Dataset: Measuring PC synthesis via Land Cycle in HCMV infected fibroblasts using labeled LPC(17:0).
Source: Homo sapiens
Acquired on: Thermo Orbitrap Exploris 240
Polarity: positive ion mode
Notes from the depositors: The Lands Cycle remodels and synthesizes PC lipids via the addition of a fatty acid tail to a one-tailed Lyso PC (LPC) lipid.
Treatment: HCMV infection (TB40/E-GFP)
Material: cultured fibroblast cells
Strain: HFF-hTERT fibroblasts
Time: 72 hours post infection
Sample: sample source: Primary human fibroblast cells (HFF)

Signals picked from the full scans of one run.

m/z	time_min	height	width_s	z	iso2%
511.5195	26.98	1.3e5	14	1	-
354.2695	26.98	4.8e4	11	-	-
593.4419	26.98	4.1e4	6	-	-
628.1942	26.99	7.2e4	4	1	-
554.4622	26.99	4.4e4	6	-	-
452.3944	27.00	8.5e4	12	-	-
700.2517	27.00	7.4e4	7	-	-
278.2453	27.02	4.6e5	20	1	-
381.1672	27.02	1.8e5	81	-	-
313.2736	27.02	1.5e5	17	-	-
408.3683	27.02	5.1e4	11	-	-
380.3523	27.03	1.4e5	16	1	-
377.2152	27.03	1.1e5	88	-	-
372.3471	27.03	7.2e4	11	-	-
429.0886	27.03	4.7e4	27	-	-
615.4549	27.03	4.5e4	7	2	-
353.2661	27.05	2.1e5	15	-	-
257.2608	27.05	7.2e4	19	-	-
331.2841	27.05	6.7e4	9	-	-
398.3628	27.06	4.8e5	16	1	5
394.2224	27.06	4.4e5	92	1	-
436.2693	27.06	3.3e5	89	-	-
286.3014	27.06	1.5e5	6	-	-
539.5508	27.06	9.6e4	18	1	-
422.2173	27.06	7.2e4	61	-	-
812.5406	27.06	4.6e4	51	-	-
467.2211	27.06	4.4e4	50	-	-
420.3447	27.07	1.4e5	13	1	-
282.2791	27.07	1.2e5	16	-	-
492.4259	27.10	4.9e4	19	-	-
270.2790	27.13	6.7e4	19	-	-
702.2129	27.14	1.3e5	4	1	-
462.2657	27.14	4.6e4	73	-	-
484.3501	27.15	5.3e4	12	-	-
283.2631	27.17	4.2e4	30	-	-
286.3015	27.18	2.4e5	13	-	-
363.2529	27.18	6.0e4	17	-	-
505.3287	27.18	5.5e4	8	-	-
483.3467	27.20	1.8e5	11	-	-
427.2841	27.20	4.7e4	10	-	-
437.3236	27.21	7.1e4	10	-	-
440.3020	27.21	4.5e4	8	-	-
397.3311	27.22	1.2e5	47	1	-
568.3631	27.22	8.7e4	67	-	-
382.3008	27.22	8.2e4	10	-	-
567.5820	27.24	1.2e5	12	1	-
407.2940	27.24	5.7e4	12	-	-
310.3103	27.25	8.3e4	16	-	-
306.2766	27.26	4.8e5	16	1	-
381.2975	27.26	3.6e5	12	-	-
341.3049	27.26	2.2e5	12	1	-
359.3155	27.26	1.5e5	12	-	-
790.5583	27.26	6.8e4	47	-	-
402.3386	27.26	6.1e4	8	-	-
469.2195	27.28	6.5e4	49	-	-
258.2701	27.28	5.2e4	8	-	-
377.1958	27.28	5.0e4	23	-	-
225.1961	27.29	4.4e4	19	-	-
400.1812	27.33	1.2e5	72	-	-
776.2313	27.33	1.1e5	4	1	32
625.2356	27.33	5.5e4	11	-	-
336.3260	27.33	4.8e4	10	-	-
489.4152	27.35	4.9e4	31	-	-
906.2578	27.36	4.2e4	57	-	-
490.2280	27.37	7.6e4	54	-	-
517.4465	27.37	4.2e4	46	-	-
360.3233	27.40	6.0e4	4	-	-
441.2247	27.43	3.7e5	72	1	-
430.2434	27.43	7.5e4	10	1	-
363.1566	27.44	8.5e4	69	-	-
427.1726	27.44	6.9e4	67	-	-
497.3815	27.44	6.2e4	25	-	-
465.3549	27.44	6.2e4	8	-	-
732.5533	27.44	5.1e4	20	-	-
803.5422	27.46	3.4e5	9	1	17
520.3631	27.46	7.7e4	74	-	-
261.1484	27.46	7.5e4	14	-	-
670.5977	27.46	5.0e4	58	-	-
420.2188	27.46	4.9e4	76	-	-
663.4534	27.46	4.5e4	29	-	-
376.2118	27.47	4.0e5	90	-	-
464.3733	27.47	2.7e5	12	1	-
490.3890	27.47	2.3e5	13	1	-
435.3216	27.47	2.0e5	13	1	-
404.2068	27.47	1.4e5	88	-	-
472.4358	27.47	1.2e5	10	1	-
798.5870	27.47	8.7e4	7	1	-
474.3789	27.47	6.7e4	10	-	-
397.2916	27.47	5.1e4	41	-	-
460.3057	27.47	4.5e4	25	-	-
371.3155	27.48	2.6e5	12	1	-
558.4726	27.48	1.5e5	36	1	-
425.3624	27.48	7.3e4	14	-	-
393.2974	27.48	5.5e4	12	-	-
531.4448	27.48	4.7e4	42	-	-
312.3260	27.50	2.6e5	12	1	-
429.2401	27.50	2.3e5	14	-	-
436.3429	27.50	4.2e4	44	-	-
399.1778	27.51	4.4e5	78	-	-
760.5844	27.51	8.1e4	55	1	-
495.4142	27.51	4.2e4	13	-	-
459.2005	27.54	4.2e4	11	-	-
360.3236	27.55	2.8e5	9	-	-
934.6385	27.55	1.4e5	4	1	-
439.4621	27.55	1.3e5	8	1	-
614.5352	27.55	1.2e5	34	1	-
850.2498	27.55	7.7e4	4	1	-
563.4280	27.57	6.6e4	41	-	-
321.3151	27.58	1.1e5	10	1	-
535.3968	27.58	7.0e4	39	-	-
258.2701	27.58	5.5e4	22	-	-
642.5663	27.59	8.3e4	49	-	-
546.4879	27.59	6.1e4	7	1	-
361.3269	27.59	5.8e4	8	-	-
489.3128	27.61	2.9e5	8	1	-
590.4334	27.61	5.8e4	7	1	-
530.4414	27.62	1.4e5	49	-	-
506.4203	27.65	6.8e4	8	-	-
492.4256	27.65	4.6e4	12	-	-
382.1706	27.66	4.5e4	44	-	-
442.3010	27.68	6.6e4	12	-	-
338.2842	27.68	4.2e4	16	-	-
520.4361	27.69	2.3e5	12	1	9
366.3730	27.72	3.0e5	9	1	-
419.3156	27.73	4.0e5	14	1	-
441.2976	27.74	2.0e5	16	-	-
341.2685	27.76	1.1e5	11	1	-
502.4103	27.79	4.8e5	11	1	6
507.3656	27.79	2.5e5	10	1	-
586.5041	27.79	2.4e5	14	1	9
369.2999	27.79	1.6e5	20	1	-
572.4885	27.79	4.5e4	10	1	-
